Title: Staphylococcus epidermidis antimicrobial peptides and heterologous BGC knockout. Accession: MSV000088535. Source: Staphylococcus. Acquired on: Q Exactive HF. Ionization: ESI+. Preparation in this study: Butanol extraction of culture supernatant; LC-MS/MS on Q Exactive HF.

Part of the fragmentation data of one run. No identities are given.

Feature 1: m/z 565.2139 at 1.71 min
301.085 3
303.343 3
325.069 5
339.100 3
343.077 100
345.081 5
353.059 15
537.220 19
537.309 3

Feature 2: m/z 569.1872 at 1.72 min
217.133 21
217.160 19
297.322 6
303.315 11
303.347 8
343.077 100
455.157 6
569.187 17

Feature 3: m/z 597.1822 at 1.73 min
219.024 2
297.072 2
325.066 4
343.077 100
353.061 16
371.071 6
569.188 11

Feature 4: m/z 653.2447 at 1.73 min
97.900 4
130.087 5
132.065 5
216.997 17
217.023 15
303.339 7
342.080 5
343.077 100
409.126 31
427.136 24
430.132 5
569.189 6

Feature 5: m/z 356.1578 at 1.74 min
73.048 4
78.933 4
91.058 12
130.066 4
216.889 5
216.914 22
286.011 4
299.048 4
303.329 8
317.057 29
328.053 4
330.054 4
342.081 11
356.158 100

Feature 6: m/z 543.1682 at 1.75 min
70.066 3
173.120 2
217.079 16
271.052 6
299.048 9
300.054 4
301.949 2
303.327 4
317.058 100
318.060 10
379.176 2
543.169 5

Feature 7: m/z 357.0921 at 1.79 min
62.032 4
67.922 4
85.068 4
91.058 6
164.119 6
219.111 18
287.006 7
318.059 6
329.048 9
343.077 100

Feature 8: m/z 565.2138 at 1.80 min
288.071 3
301.083 2
303.333 3
325.066 4
343.029 4
343.077 100
353.061 14
371.072 4
425.718 2
537.219 18

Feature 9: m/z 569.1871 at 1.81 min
217.141 31
303.336 10
309.863 5
343.077 100
361.003 7
366.004 6
569.190 19

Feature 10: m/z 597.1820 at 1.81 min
217.265 4
270.061 2
288.070 2
297.071 2
325.067 3
343.077 100
353.061 15
371.073 4
569.187 11

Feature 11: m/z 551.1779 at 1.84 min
85.961 3
86.947 3
138.994 4
158.985 4
182.937 3
219.115 13
275.198 3
295.079 3
297.069 4
303.330 6
307.105 5
325.070 8
325.115 10
343.077 100

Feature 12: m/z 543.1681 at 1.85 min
70.066 8
134.861 3
219.107 16
271.050 4
299.050 14
300.051 7
303.349 4
317.058 100
318.061 11
355.233 5
543.173 6

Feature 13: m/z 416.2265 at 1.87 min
60.063 5
102.055 11
219.097 10
219.122 12
303.315 6
371.205 38
416.227 100

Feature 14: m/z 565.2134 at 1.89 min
288.072 2
301.086 5
307.058 2
319.096 2
325.067 2
339.102 2
343.077 100
353.060 16
371.071 4
519.210 2
537.219 18

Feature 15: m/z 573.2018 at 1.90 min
84.960 2
283.075 9
301.086 100
319.097 41
329.081 30
345.076 4
347.091 5

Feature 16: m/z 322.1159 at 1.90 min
109.910 2
136.062 10
218.188 11
299.064 4
303.327 4
322.116 100

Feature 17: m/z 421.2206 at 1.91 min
147.916 5
219.115 15
317.059 8
324.131 36
385.032 6
421.221 100

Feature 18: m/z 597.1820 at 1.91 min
325.066 3
342.082 2
343.077 100
353.061 18
371.072 4
569.188 11

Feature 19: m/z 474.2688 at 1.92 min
53.045 4
147.084 5
217.212 14
217.239 16
303.328 9
446.293 5
474.269 100

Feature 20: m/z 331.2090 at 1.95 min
69.900 1
71.049 1
84.960 2
142.086 1
159.059 2
219.104 4
269.097 1
277.869 1
285.091 3
287.105 3
303.102 22
303.324 1
321.113 10
331.209 100

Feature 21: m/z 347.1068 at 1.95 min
122.058 4
139.084 27
196.095 5
217.045 6
219.113 10
258.057 5
267.133 3
301.064 5
303.078 4
303.329 4
319.074 96
329.097 6
342.084 5
347.107 100

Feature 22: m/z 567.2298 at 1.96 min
86.097 6
93.098 4
131.015 4
284.077 5
303.323 4
345.092 100
539.233 24

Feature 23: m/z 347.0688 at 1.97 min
72.938 4
105.043 3
219.109 13
301.063 4
303.330 4
319.074 100

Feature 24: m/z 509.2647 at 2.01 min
84.960 100
102.971 15
218.746 16
269.117 17
287.128 52
297.113 11
303.323 9
305.138 46
315.123 100
333.134 52

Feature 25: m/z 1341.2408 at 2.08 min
95.006 4
95.013 2
303.344 3
477.029 2
603.039 3
618.028 3
854.081 4
855.083 100
1017.134 16
1179.187 10
1341.229 2

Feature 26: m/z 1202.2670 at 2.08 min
219.097 9
219.121 9
303.327 5
342.988 6
356.070 22
368.655 5
523.086 5
593.921 5
594.025 84
595.028 100
608.108 40
756.074 8
757.076 14
770.163 17

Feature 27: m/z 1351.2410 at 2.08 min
96.084 7
303.341 12
342.994 6
361.001 10
437.854 6
439.959 6
594.026 58
595.030 100
756.075 7
757.079 16

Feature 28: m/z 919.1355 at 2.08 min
171.134 4
255.736 4
303.322 7
342.990 18
361.000 13
384.998 4
388.742 5
594.027 18
595.031 100
741.619 4

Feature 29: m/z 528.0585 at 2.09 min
124.151 2
130.012 3
175.163 2
303.326 7
324.978 5
342.990 100
361.001 66
366.007 30
384.999 6
397.001 11
420.998 8

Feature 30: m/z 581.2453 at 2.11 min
76.875 4
86.097 6
154.960 4
219.094 8
219.118 11
265.834 6
284.077 8
303.325 6
336.686 5
345.093 100
355.077 6
373.087 5
553.249 23
555.666 5

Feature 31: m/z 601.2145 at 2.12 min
217.825 23
284.075 9
303.340 5
345.092 100
355.075 6
373.088 7
573.217 12

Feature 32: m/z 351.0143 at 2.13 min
91.055 3
146.060 2
178.032 27
179.040 100
181.036 7
188.071 3
219.111 6
249.069 5
303.340 2
333.089 3
346.095 11
351.014 93

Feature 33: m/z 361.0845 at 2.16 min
91.054 4
217.960 14
272.073 8
303.327 3
315.080 6
333.090 100
333.136 4

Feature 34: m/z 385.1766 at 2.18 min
124.030 4
219.107 18
221.132 5
251.931 13
255.114 15
264.020 5
311.103 5
357.056 6
357.131 6
367.164 6
385.176 100

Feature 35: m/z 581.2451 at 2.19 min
86.097 5
216.885 6
216.904 16
216.925 13
217.016 5
217.081 8
217.114 8
284.075 8
303.335 8
335.163 4
345.093 100
373.083 7
456.514 6
553.252 24

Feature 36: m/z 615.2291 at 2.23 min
120.081 6
238.049 3
284.076 7
298.091 7
303.325 5
345.093 100
355.078 4
359.108 88
359.158 5
387.103 3
418.478 3
548.380 3
569.228 3
587.233 23

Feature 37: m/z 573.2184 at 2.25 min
52.979 3
217.230 12
217.257 7
266.065 3
284.076 8
303.345 6
345.092 100
510.001 4
573.217 18

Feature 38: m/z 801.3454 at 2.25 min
66.031 3
102.996 3
103.882 3
219.112 12
284.077 8
304.107 4
344.094 4
345.092 100
573.220 27

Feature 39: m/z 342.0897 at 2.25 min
91.055 3
123.044 5
147.044 3
165.000 2
178.159 22
258.057 9
276.019 3
301.062 6
319.074 100
342.089 2

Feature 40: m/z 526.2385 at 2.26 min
216.980 9
217.006 13
230.090 4
246.120 7
275.111 27
303.331 5
319.074 6
343.174 8
353.112 4
388.195 19
438.176 8
481.217 26
483.194 6
526.238 100

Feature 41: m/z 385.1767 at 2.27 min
63.883 3
82.030 4
113.874 3
118.006 4
216.997 22
242.821 3
251.930 7
255.114 10
303.328 6
357.006 6
361.000 4
367.166 9
385.176 100

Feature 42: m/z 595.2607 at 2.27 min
79.030 3
86.097 5
199.099 3
219.073 5
219.099 10
298.093 11
359.108 100
387.101 4
567.265 31

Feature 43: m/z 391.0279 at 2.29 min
162.037 24
178.032 86
179.040 100
186.038 21
203.062 8
204.047 8
234.015 14
258.013 14
277.020 11
295.021 13
312.996 54
313.032 8
331.007 17
391.028 92

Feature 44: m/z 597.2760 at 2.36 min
117.867 3
250.081 3
275.112 33
303.344 7
317.159 55
320.753 3
345.155 5
360.110 5
361.106 13
530.601 3
552.255 19
597.275 100

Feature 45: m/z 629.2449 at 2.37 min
163.962 6
217.039 16
217.066 27
223.909 6
278.186 8
303.320 10
316.987 6
359.108 100
375.081 16
393.092 38
528.028 6
601.248 24

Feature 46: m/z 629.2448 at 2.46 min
91.055 2
98.097 3
280.082 2
298.093 12
302.036 3
359.108 100
369.090 2
375.079 2
387.104 5
393.092 10
601.248 16

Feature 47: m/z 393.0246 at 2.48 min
162.037 20
178.032 63
179.040 93
186.037 20
203.063 11
204.048 9
217.211 22
234.013 9
236.012 8
302.994 16
303.329 8
314.993 49
333.004 10
393.025 100

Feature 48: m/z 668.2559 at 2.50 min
72.028 3
130.065 13
219.114 11
356.133 3
359.110 9
362.098 10
380.109 24
398.119 100
408.103 10
419.987 4
432.107 8
466.370 4
615.408 4
622.245 6

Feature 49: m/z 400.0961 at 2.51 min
63.951 3
130.066 10
155.936 3
173.815 3
284.009 3
303.314 5
311.085 4
354.089 16
362.814 5
372.047 4
372.100 100
372.156 5

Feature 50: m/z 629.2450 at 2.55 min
98.097 2
217.028 4
280.081 3
298.092 11
359.108 100
387.101 3
601.251 15

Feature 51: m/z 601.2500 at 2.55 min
70.066 11
73.070 5
137.130 6
140.146 7
216.968 23
216.995 27
250.155 12
298.091 16
303.333 15
321.191 15
359.108 100
556.554 7
601.250 18

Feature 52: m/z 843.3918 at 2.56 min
280.082 2
298.092 13
303.321 2
304.103 3
358.112 4
359.108 100
583.238 3
601.250 29

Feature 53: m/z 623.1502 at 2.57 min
159.006 3
298.092 4
303.322 4
307.009 25
319.002 2
335.002 9
337.018 22
352.020 3
353.013 100
359.108 38
362.998 36
381.008 46
404.022 3
595.155 24

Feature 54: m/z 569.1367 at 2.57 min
100.876 3
219.168 12
224.788 3
231.017 3
272.072 8
303.322 4
315.080 9
333.044 4
333.090 100
345.027 29
363.039 4
569.139 16

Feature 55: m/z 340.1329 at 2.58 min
86.097 3
219.117 6
247.101 2
297.097 4
299.106 8
317.117 100
335.128 38

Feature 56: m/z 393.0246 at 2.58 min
162.037 23
178.032 75
179.040 87
186.037 17
201.048 8
203.063 10
204.048 9
213.048 9
217.069 23
275.055 8
302.992 17
314.993 46
333.005 13
393.025 100

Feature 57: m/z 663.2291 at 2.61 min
218.933 25
302.037 18
332.078 7
338.669 6
359.108 81
375.081 39
393.092 100
393.145 9
535.079 6
635.238 28

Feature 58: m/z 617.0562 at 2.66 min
70.066 5
94.877 5
140.999 5
219.104 10
219.128 11
303.339 6
307.009 38
313.055 8
337.018 23
353.013 100
362.999 37
381.009 51
435.327 5

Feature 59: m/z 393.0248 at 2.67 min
162.037 20
178.032 61
179.040 65
186.037 16
202.056 11
255.065 13
266.050 13
275.055 33
284.060 9
302.993 11
313.056 11
314.993 43
333.004 14
393.025 100

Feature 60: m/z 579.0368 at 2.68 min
219.256 8
303.321 2
315.054 2
324.980 4
342.942 2
342.990 79
343.039 3
361.000 56
361.051 3
366.006 4
426.142 2
440.867 2
470.460 2
579.037 100
